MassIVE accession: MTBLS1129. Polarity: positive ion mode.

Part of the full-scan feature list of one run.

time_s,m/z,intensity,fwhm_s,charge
136,404.210,3.9e3,2,-
136,229.155,1.6e4,2,-
136,241.064,5.5e3,2,-
136,364.715,5.4e3,2,-
136,532.281,4.2e3,2,-
136,476.760,1.9e4,2,2
136,318.175,1.3e4,2,3
136,503.181,4.8e3,3,-
136,330.826,4.0e3,2,-
137,349.112,2.6e4,2,1
137,222.995,1.2e4,1,-
137,392.714,5.3e3,4,-
137,180.985,4.4e3,2,-
137,218.977,4.3e3,11,-
137,462.223,4.3e3,3,-
137,253.118,4.2e3,2,-
137,236.999,4.0e3,10,-
137,139.018,9.1e3,119,-
137,523.684,6.0e3,2,-
137,118.123,5.0e3,4,-
137,523.885,4.9e3,2,-
137,475.755,4.4e3,2,-
137,500.923,7.1e3,2,3
137,239.966,5.7e3,22,-
137,523.479,4.6e3,3,-
137,359.656,4.2e3,4,-
138,340.686,1.3e4,3,2
138,129.979,3.9e3,5,-
138,136.062,1.6e4,2,-
138,239.149,1.3e4,2,-
138,382.209,5.7e3,2,-
138,200.048,5.1e3,2,-
138,277.103,4.8e3,2,-
138,461.015,4.4e3,2,-
138,126.994,4.2e3,3,-
138,326.062,3.0e4,2,-
138,327.131,6.6e3,2,-
138,544.060,6.6e3,2,2
138,571.061,6.4e3,2,-
138,282.071,4.6e3,2,-
